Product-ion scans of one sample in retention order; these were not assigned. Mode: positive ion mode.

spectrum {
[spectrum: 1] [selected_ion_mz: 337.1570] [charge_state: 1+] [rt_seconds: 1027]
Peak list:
(137.0423, 4)
(165.1208, 5)
(187.1093, 5)
(189.2116, 7)
(191.1909, 6)
(277.1615, 6)
(278.1744, 6)
(279.2098, 11)
(291.3546, 7)
(295.2625, 5)
(301.2867, 10)
(319.1856, 100)
}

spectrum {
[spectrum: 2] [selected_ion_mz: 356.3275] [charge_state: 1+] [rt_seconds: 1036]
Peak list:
(111.0695, 6)
(136.0045, 9)
(151.0839, 8)
(177.1129, 9)
(179.0873, 7)
(186.1666, 9)
(189.1508, 9)
(223.0989, 7)
(256.1816, 16)
(267.1004, 12)
(268.2014, 19)
(269.2328, 6)
(274.1751, 11)
(292.2274, 10)
(294.1326, 9)
(296.2944, 24)
(297.2566, 12)
(298.3267, 18)
(300.1052, 24)
(301.3324, 11)
(311.2927, 15)
(312.1454, 13)
(314.1966, 8)
(320.2287, 100)
(321.3119, 16)
(338.2627, 45)
(339.3914, 72)
(341.0365, 12)
}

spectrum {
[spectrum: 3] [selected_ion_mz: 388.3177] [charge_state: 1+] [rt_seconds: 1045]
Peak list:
(149.1013, 8)
(163.0610, 8)
(197.1074, 5)
(201.0937, 8)
(205.0769, 8)
(219.2341, 11)
(233.1582, 8)
(236.1078, 11)
(255.2693, 9)
(269.2539, 85)
(269.9837, 9)
(300.3699, 9)
(325.2264, 15)
(328.1760, 10)
(329.1429, 9)
(330.1270, 10)
(332.2331, 23)
(343.2598, 42)
(345.1897, 13)
(346.3539, 9)
(351.2016, 7)
(353.0137, 8)
(356.3128, 9)
(360.0838, 10)
(363.9659, 6)
(370.2700, 33)
(371.2776, 100)
(372.1656, 6)
}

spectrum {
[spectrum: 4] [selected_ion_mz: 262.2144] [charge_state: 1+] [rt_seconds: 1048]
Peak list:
(82.9143, 6)
(122.9587, 7)
(125.1229, 5)
(135.0159, 8)
(136.0885, 4)
(137.9451, 14)
(140.1704, 8)
(148.1787, 5)
(149.1520, 8)
(150.0518, 12)
(161.1490, 4)
(164.1386, 5)
(166.2122, 22)
(177.1255, 7)
(178.1547, 19)
(191.2286, 10)
(192.1893, 35)
(202.0285, 8)
(203.2117, 16)
(204.2000, 6)
(205.1983, 10)
(206.2046, 56)
(218.1297, 9)
(227.1438, 13)
(235.0681, 4)
(243.2212, 8)
(244.1320, 100)
(245.2331, 53)
}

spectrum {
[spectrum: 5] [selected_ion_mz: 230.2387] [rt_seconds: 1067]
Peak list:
(74.0903, 18)
(88.1145, 20)
(102.9544, 10)
(104.0861, 15)
(111.1087, 23)
(128.0890, 8)
(130.0333, 37)
(132.0489, 16)
(143.0603, 50)
(159.1772, 16)
(160.0994, 36)
(172.2084, 10)
(173.1827, 30)
(176.9854, 12)
(184.1035, 9)
(185.0852, 17)
(189.1459, 6)
(202.2020, 20)
(212.1750, 100)
(213.2441, 8)
(215.2238, 16)
}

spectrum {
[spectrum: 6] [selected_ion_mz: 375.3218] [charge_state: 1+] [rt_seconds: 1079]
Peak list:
(79.1070, 7)
(93.0621, 11)
(97.1346, 7)
(107.0585, 29)
(109.0725, 8)
(110.9743, 16)
(116.9795, 8)
(125.0872, 29)
(134.9379, 41)
(142.1182, 17)
(152.0746, 4)
(153.0848, 19)
(155.0366, 21)
(170.0570, 25)
(171.1191, 7)
(172.0320, 72)
(173.1264, 7)
(187.9573, 100)
(216.1644, 16)
(217.1305, 12)
(319.0367, 16)
(357.3491, 13)
(358.2159, 6)
(375.3182, 15)
}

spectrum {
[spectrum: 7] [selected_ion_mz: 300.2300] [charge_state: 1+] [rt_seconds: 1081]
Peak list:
(227.1673, 23)
(228.1274, 89)
(239.2226, 5)
(245.1979, 5)
(246.1562, 11)
(264.2009, 5)
(281.3045, 5)
(282.2846, 100)
(283.2724, 12)
}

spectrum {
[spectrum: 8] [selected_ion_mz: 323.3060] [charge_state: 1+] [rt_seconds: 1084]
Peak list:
(109.0492, 4)
(123.0979, 7)
(139.1675, 7)
(141.1060, 4)
(150.9954, 6)
(165.2094, 5)
(197.2470, 5)
(221.2171, 7)
(225.1609, 7)
(239.2141, 8)
(245.1608, 5)
(263.2113, 4)
(264.2180, 8)
(265.2717, 6)
(267.3322, 9)
(268.2512, 17)
(277.2978, 5)
(278.2626, 60)
(279.2255, 8)
(287.3392, 20)
(288.3344, 4)
(291.3605, 5)
(305.2924, 100)
(307.2938, 37)
}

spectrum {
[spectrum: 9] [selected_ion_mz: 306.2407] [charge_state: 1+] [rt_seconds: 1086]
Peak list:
(109.1276, 6)
(111.1355, 5)
(123.0517, 11)
(124.0674, 5)
(151.1320, 8)
(164.0221, 10)
(180.1319, 6)
(184.0743, 9)
(191.2449, 7)
(193.1746, 10)
(194.1617, 17)
(204.1212, 8)
(205.1494, 7)
(210.2600, 6)
(215.1427, 5)
(221.1609, 8)
(222.1163, 9)
(235.2078, 7)
(236.1151, 6)
(242.2574, 4)
(251.1274, 16)
(262.1762, 13)
(264.9534, 4)
(271.2700, 23)
(278.3291, 8)
(288.3604, 57)
(289.2613, 100)
(290.1927, 14)
}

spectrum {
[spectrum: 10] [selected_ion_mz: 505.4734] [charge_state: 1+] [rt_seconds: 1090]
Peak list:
(243.2080, 7)
(261.2618, 12)
(278.2035, 62)
(363.3458, 11)
(364.3075, 100)
(447.3900, 5)
(487.3834, 30)
(488.3360, 20)
}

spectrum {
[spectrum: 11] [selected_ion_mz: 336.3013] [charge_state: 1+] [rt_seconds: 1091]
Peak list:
(124.0685, 7)
(165.0211, 7)
(170.1250, 6)
(196.2059, 6)
(204.1247, 7)
(208.0663, 18)
(215.8918, 7)
(226.0470, 15)
(234.2655, 8)
(250.2121, 18)
(250.8766, 6)
(252.2465, 14)
(262.2943, 15)
(267.2343, 6)
(276.2823, 6)
(277.1094, 6)
(280.1601, 30)
(281.3018, 18)
(291.2808, 10)
(293.1213, 6)
(294.0995, 26)
(301.3755, 36)
(308.1093, 12)
(309.1211, 15)
(318.3290, 100)
(319.2950, 83)
(320.1167, 12)
(334.3012, 5)
}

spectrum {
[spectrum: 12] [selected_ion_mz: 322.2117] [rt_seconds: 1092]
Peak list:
(177.0837, 4)
(182.0963, 5)
(250.2320, 7)
(262.2776, 4)
(263.2017, 22)
(269.2737, 7)
(280.2844, 5)
(286.2280, 4)
(287.3219, 25)
(304.2439, 100)
(305.2731, 59)
}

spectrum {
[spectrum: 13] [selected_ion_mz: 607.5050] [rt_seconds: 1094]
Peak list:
(224.2282, 8)
(228.2073, 9)
(263.2319, 8)
(265.0643, 12)
(267.2320, 9)
(277.2989, 9)
(280.3526, 15)
(294.2531, 34)
(333.8749, 10)
(379.2680, 17)
(380.2990, 36)
(410.2919, 15)
(522.6464, 11)
(536.2146, 10)
(537.2158, 8)
(547.4390, 14)
(549.4761, 17)
(551.4413, 25)
(563.9226, 8)
(571.4175, 11)
(572.4387, 9)
(576.2047, 10)
(589.4653, 100)
(590.5157, 70)
(591.5601, 8)
(596.1315, 8)
(598.6578, 8)
(599.4980, 12)
}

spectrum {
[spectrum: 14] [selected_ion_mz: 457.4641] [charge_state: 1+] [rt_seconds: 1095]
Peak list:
(172.9688, 5)
(195.1153, 4)
(228.2325, 48)
(229.2362, 100)
(230.2394, 53)
(287.3028, 5)
(373.7383, 5)
}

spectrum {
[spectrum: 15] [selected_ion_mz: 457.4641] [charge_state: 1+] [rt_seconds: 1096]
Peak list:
(228.2356, 54)
(229.2375, 100)
(230.2310, 55)
}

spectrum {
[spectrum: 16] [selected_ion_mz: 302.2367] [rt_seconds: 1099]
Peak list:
(267.1689, 25)
(284.3480, 12)
(285.1731, 100)
}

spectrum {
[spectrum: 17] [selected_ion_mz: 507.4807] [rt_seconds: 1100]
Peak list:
(107.0250, 14)
(166.0891, 100)
(258.1736, 16)
(279.7010, 32)
(291.1959, 14)
(326.0517, 17)
(404.2021, 16)
(410.4522, 15)
(429.4465, 15)
(441.9036, 16)
}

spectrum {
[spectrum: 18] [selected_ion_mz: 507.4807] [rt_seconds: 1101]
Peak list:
(209.0953, 8)
(240.1965, 13)
(262.1357, 9)
(277.0111, 6)
(278.2996, 11)
(279.2308, 26)
(280.2621, 17)
(319.2794, 7)
(366.3842, 12)
(382.4002, 9)
(391.3533, 6)
(393.4472, 100)
(394.2961, 10)
(411.3897, 6)
(417.3979, 6)
(419.4806, 14)
(421.3284, 10)
(422.2529, 11)
(447.3723, 25)
(449.3832, 14)
(464.3409, 7)
(471.3861, 22)
(475.4078, 9)
(488.6686, 6)
(489.4868, 91)
(490.4659, 63)
(491.3998, 9)
(498.7798, 9)
}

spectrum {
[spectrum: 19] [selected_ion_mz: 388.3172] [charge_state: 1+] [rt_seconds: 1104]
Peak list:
(127.0340, 13)
(165.1672, 8)
(170.1883, 13)
(187.1184, 6)
(191.1848, 7)
(211.0408, 9)
(212.8898, 12)
(217.2079, 6)
(257.0531, 7)
(264.1227, 20)
(265.1860, 6)
(269.2632, 100)
(274.3046, 8)
(275.1916, 10)
(276.1471, 16)
(280.0809, 9)
(299.2511, 5)
(314.3412, 8)
(324.1729, 8)
(325.2777, 10)
(326.3355, 13)
(332.1300, 5)
(343.2540, 26)
(352.3594, 20)
(360.3123, 7)
(370.3622, 89)
(371.3647, 63)
(373.3310, 11)
}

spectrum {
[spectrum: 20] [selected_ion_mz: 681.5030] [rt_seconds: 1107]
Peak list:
(194.1254, 51)
(259.2222, 19)
(261.3189, 26)
(263.2840, 27)
(277.3268, 38)
(278.3063, 37)
(294.3336, 21)
(296.2998, 21)
(309.2795, 35)
(311.2542, 21)
(328.2560, 30)
(334.4044, 18)
(352.2896, 26)
(367.2428, 24)
(498.1871, 59)
(518.2728, 24)
(533.6692, 23)
(587.6464, 35)
(596.4130, 83)
(607.3276, 19)
(618.5844, 20)
(621.3571, 27)
(623.6025, 63)
(642.6113, 51)
(645.5106, 28)
(662.9333, 59)
(663.5893, 100)
(664.5518, 33)
}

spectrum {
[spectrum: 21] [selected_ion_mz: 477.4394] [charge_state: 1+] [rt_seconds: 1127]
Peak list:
(160.1254, 5)
(163.0150, 10)
(250.2148, 100)
(419.2570, 25)
(460.7313, 6)
}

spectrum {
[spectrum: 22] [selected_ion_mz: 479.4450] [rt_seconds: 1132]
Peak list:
(250.2239, 59)
(251.2146, 100)
(252.2981, 69)
(273.0556, 6)
(303.2313, 5)
(339.2933, 5)
(340.3942, 5)
(391.4305, 7)
(419.4331, 17)
(420.3168, 56)
(421.3835, 9)
(423.4108, 5)
(436.3766, 6)
(448.1612, 6)
(461.4608, 61)
(462.4550, 23)
}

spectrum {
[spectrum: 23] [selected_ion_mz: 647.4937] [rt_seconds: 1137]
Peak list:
(194.1111, 12)
(220.0548, 19)
(233.1048, 20)
(250.0563, 21)
(280.1724, 10)
(318.2424, 37)
(320.2417, 45)
(333.2494, 5)
(334.2063, 8)
(350.2218, 100)
(352.4186, 8)
(379.3103, 8)
(393.2886, 9)
(491.3755, 4)
(547.4515, 24)
}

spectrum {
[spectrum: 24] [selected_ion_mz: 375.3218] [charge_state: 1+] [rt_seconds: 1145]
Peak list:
(93.0396, 5)
(97.1090, 5)
(104.1267, 4)
(107.0354, 12)
(109.0119, 8)
(111.1476, 6)
(123.0010, 5)
(125.0589, 18)
(135.0011, 13)
(142.0577, 39)
(153.0891, 4)
(155.0054, 42)
(171.0981, 19)
(172.1033, 89)
(173.1021, 17)
(186.2058, 5)
(188.1523, 100)
(202.2285, 8)
(216.1229, 40)
(217.2392, 24)
(231.2239, 5)
(261.2599, 6)
(316.2450, 11)
(319.1649, 9)
(357.3160, 18)
(358.3340, 8)
}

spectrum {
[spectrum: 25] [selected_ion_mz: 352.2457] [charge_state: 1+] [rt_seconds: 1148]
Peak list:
(164.0824, 7)
(165.0321, 9)
(193.2153, 6)
(194.1120, 15)
(210.1350, 7)
(280.3416, 5)
(293.2917, 6)
(306.2563, 11)
(310.3286, 8)
(316.3199, 5)
(317.3243, 9)
(334.3683, 73)
(335.3605, 100)
(336.1859, 6)
}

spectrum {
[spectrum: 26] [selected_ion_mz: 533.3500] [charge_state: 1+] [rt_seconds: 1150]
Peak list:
(191.1830, 16)
(208.0265, 7)
(258.2319, 13)
(291.1859, 8)
(295.2783, 9)
(300.3710, 8)
(305.3266, 26)
(313.1067, 29)
(320.2953, 7)
(324.2803, 9)
(357.2883, 7)
(384.3334, 9)
(392.3742, 80)
(401.3101, 11)
(427.1956, 10)
(432.3841, 37)
(448.1877, 15)
(455.4374, 8)
(471.5445, 10)
(473.4750, 18)
(475.4414, 15)
(488.4917, 60)
(489.7441, 25)
(497.3253, 31)
(503.4079, 13)
(515.3775, 100)
(516.4572, 44)
(525.4531, 22)
}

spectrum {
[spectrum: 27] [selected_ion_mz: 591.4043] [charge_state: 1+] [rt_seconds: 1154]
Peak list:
(532.5821, 6)
(533.3834, 100)
(573.5070, 10)
(574.4642, 11)
}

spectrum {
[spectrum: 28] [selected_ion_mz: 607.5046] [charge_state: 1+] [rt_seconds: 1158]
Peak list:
(147.0354, 9)
(172.0944, 11)
(210.1055, 12)
(233.2266, 8)
(261.2234, 9)
(277.2954, 5)
(292.3518, 6)
(294.2840, 16)
(328.1883, 6)
(357.1082, 6)
(357.8393, 6)
(376.3444, 9)
(378.3081, 6)
(379.2839, 7)
(418.2258, 6)
(452.4367, 6)
(522.5544, 12)
(523.4349, 25)
(547.4575, 12)
(551.3987, 38)
(563.3643, 11)
(571.5160, 8)
(572.4164, 12)
(575.5246, 6)
(589.5209, 96)
(590.4585, 48)
(591.4538, 7)
(599.0634, 100)
}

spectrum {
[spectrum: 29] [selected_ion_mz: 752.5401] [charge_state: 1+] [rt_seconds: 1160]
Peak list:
(209.1863, 7)
(217.7606, 6)
(247.2320, 7)
(307.1112, 17)
(363.1724, 100)
(391.4821, 7)
(419.2347, 26)
(464.5279, 7)
(472.2358, 8)
(676.2653, 6)
(735.9880, 6)
}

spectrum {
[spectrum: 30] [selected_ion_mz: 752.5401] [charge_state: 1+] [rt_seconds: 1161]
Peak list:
(278.3318, 8)
(363.2724, 5)
(383.7036, 5)
(419.2875, 24)
(470.2579, 5)
(475.3276, 100)
(524.3777, 4)
(734.6288, 10)
(735.5535, 8)
}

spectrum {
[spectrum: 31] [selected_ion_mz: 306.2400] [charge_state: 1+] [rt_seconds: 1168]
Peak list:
(250.2731, 6)
(271.2411, 12)
(276.2222, 100)
(288.2136, 20)
(289.2252, 40)
}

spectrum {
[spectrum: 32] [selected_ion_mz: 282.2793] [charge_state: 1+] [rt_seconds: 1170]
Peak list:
(95.0234, 5)
(97.0513, 4)
(121.0051, 4)
(135.1097, 4)
(149.1437, 5)
(211.2414, 9)
(247.2149, 47)
(252.2178, 37)
(264.2603, 37)
(265.2070, 92)
(282.2757, 100)
}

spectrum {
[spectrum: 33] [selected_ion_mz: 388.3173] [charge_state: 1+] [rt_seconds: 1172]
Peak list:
(111.0842, 8)
(122.9501, 8)
(179.0508, 5)
(185.2158, 4)
(196.1047, 9)
(203.1364, 8)
(217.0945, 6)
(225.1430, 5)
(226.2558, 10)
(237.1012, 10)
(243.1894, 5)
(252.2802, 5)
(254.2657, 12)
(257.2007, 7)
(272.1933, 7)
(276.0917, 14)
(280.2195, 7)
(283.1862, 9)
(300.2420, 33)
(302.2033, 6)
(303.1713, 11)
(315.2382, 5)
(328.2581, 19)
(332.2073, 14)
(346.0717, 11)
(369.0265, 6)
(370.2671, 69)
(371.2268, 100)
}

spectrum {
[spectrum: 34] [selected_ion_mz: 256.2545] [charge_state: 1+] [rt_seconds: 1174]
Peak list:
(219.1853, 9)
(220.1761, 9)
(221.1714, 50)
(238.2265, 14)
(239.1902, 100)
}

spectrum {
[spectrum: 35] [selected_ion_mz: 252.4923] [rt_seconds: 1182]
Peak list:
(137.1680, 5)
(193.1249, 6)
(211.0147, 5)
(217.1736, 41)
(234.2922, 5)
(235.2061, 100)
(236.2535, 9)
}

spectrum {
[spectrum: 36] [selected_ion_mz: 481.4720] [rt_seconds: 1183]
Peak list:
(228.1769, 17)
(254.2046, 44)
(339.2958, 12)
(340.2921, 100)
(463.3086, 14)
}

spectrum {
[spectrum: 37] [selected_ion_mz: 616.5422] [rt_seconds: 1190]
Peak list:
(140.0270, 6)
(461.5080, 10)
(475.4585, 9)
(476.4847, 27)
(477.4736, 30)
(502.5288, 27)
(503.5239, 100)
(504.5136, 100)
(505.4785, 5)
(601.6361, 4)
}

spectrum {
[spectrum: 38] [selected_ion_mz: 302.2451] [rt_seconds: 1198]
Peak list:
(201.2397, 5)
(257.2151, 4)
(267.2663, 34)
(284.2589, 58)
(285.1822, 100)
}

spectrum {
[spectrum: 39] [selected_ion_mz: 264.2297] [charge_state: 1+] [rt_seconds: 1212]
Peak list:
(81.0499, 7)
(95.1237, 7)
(96.0363, 4)
(109.1176, 7)
(121.0944, 5)
(123.1318, 9)
(124.1475, 5)
(134.9731, 16)
(136.0471, 7)
(137.0886, 10)
(147.1543, 7)
(151.0876, 8)
(152.1419, 16)
(161.1486, 4)
(163.0940, 17)
(164.1888, 5)
(165.1685, 10)
(166.1453, 18)
(172.0885, 6)
(176.1180, 7)
(177.1778, 7)
(180.1891, 19)
(193.1670, 5)
(208.2620, 16)
(245.2318, 47)
(246.2683, 100)
(247.2810, 16)
}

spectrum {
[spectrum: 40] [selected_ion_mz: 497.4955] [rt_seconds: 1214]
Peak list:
(104.1069, 44)
(162.9738, 6)
(164.9193, 6)
(184.0736, 100)
(185.0768, 20)
(203.1393, 26)
(204.1425, 23)
(243.2517, 9)
(243.9441, 6)
(244.2508, 6)
(244.9588, 11)
(304.2267, 6)
(364.0191, 7)
(364.0836, 7)
(379.7699, 7)
(388.3632, 7)
(479.3341, 9)
(492.0800, 7)
}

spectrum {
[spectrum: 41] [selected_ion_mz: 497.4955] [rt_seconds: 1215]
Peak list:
(184.0747, 8)
(185.1181, 5)
(242.2778, 19)
(243.2595, 36)
(254.2126, 37)
(255.2260, 100)
(256.2465, 42)
(295.3034, 4)
(413.1530, 4)
(437.4744, 4)
(479.4155, 41)
(480.4855, 9)
}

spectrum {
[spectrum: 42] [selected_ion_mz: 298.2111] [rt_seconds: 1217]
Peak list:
(220.1528, 4)
(239.1880, 30)
(245.1181, 13)
(253.1945, 15)
(262.2669, 5)
(263.2778, 25)
(270.3368, 4)
(280.2373, 100)
(281.1538, 48)
}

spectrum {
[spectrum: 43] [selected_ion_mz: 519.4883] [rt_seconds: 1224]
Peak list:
(242.2425, 40)
(261.3118, 8)
(266.2234, 17)
(278.2874, 100)
(290.7960, 8)
(317.2826, 13)
(318.3090, 21)
(334.2534, 7)
(366.4070, 13)
(367.2790, 11)
(375.4041, 8)
(378.3488, 8)
(392.1497, 36)
(393.1600, 33)
(431.4630, 8)
(435.3746, 8)
(438.1938, 8)
(445.3718, 10)
(458.4529, 11)
(459.2696, 44)
(460.1664, 20)
(461.5543, 17)
(474.9352, 10)
(476.3233, 11)
(487.3591, 55)
(501.4604, 72)
(502.4817, 50)
(503.5183, 12)
}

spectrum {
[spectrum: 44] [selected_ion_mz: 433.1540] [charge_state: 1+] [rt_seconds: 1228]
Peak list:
(215.1107, 11)
(223.0275, 8)
(245.0031, 9)
(271.2863, 11)
(279.0627, 31)
(321.0322, 30)
(335.1847, 75)
(377.0993, 100)
(378.1324, 4)
(415.3717, 5)
(416.3958, 8)
}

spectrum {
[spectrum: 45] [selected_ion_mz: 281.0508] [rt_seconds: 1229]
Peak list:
(123.1357, 6)
(134.9115, 4)
(156.1680, 5)
(165.1504, 6)
(177.2145, 4)
(207.2259, 6)
(245.2924, 44)
(263.2782, 100)
(264.2407, 92)
}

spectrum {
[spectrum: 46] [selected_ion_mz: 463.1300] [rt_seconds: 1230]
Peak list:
(255.1081, 16)
(265.2337, 5)
(291.2510, 6)
(293.1669, 5)
(305.2019, 5)
(318.3473, 11)
(322.2238, 9)
(323.2582, 5)
(327.3057, 7)
(335.1503, 5)
(348.4252, 4)
(371.4560, 4)
(375.3153, 5)
(400.3961, 8)
(403.4557, 15)
(405.3695, 9)
(407.2742, 13)
(419.4110, 8)
(420.2721, 6)
(427.3611, 5)
(428.4601, 7)
(444.4487, 16)
(445.5102, 100)
(446.3087, 40)
(454.7910, 10)
}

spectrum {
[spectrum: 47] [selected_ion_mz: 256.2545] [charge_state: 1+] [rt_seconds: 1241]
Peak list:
(219.2020, 7)
(220.1820, 10)
(221.2122, 50)
(238.2307, 19)
(239.2070, 100)
}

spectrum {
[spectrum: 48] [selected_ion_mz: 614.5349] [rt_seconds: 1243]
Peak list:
(140.1056, 4)
(460.5217, 9)
(475.4787, 28)
(476.5514, 5)
(501.5466, 8)
(502.5209, 100)
(503.4969, 15)
(597.5277, 4)
}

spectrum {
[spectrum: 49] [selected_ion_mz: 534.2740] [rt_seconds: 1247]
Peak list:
(433.1844, 100)
(478.2246, 16)
(489.2129, 11)
}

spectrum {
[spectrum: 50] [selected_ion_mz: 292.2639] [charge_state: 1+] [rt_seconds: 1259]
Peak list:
(123.1341, 4)
(135.0484, 6)
(137.0703, 4)
(149.1358, 7)
(154.1181, 5)
(156.1429, 6)
(163.1425, 9)
(165.1101, 4)
(170.1325, 5)
(173.2202, 5)
(177.1266, 10)
(179.0847, 5)
(191.1762, 8)
(222.1148, 5)
(236.1790, 5)
(257.2091, 40)
(275.2296, 100)
(276.2995, 8)
}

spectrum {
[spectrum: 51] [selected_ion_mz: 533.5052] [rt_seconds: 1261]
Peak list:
(245.2434, 4)
(254.1714, 48)
(263.2717, 9)
(280.1958, 100)
(433.1360, 27)
(515.2795, 7)
}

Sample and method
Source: Homo sapiens
Mass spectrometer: LTQ Orbitrap Velos
Preparation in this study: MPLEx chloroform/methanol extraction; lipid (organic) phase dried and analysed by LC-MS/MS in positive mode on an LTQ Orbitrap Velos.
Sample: time: 24 hours; treatment: MERS-CoV delta16 mutant infection; method: lipidomics, positive mode; material: Calu-3 2B4 cells
Data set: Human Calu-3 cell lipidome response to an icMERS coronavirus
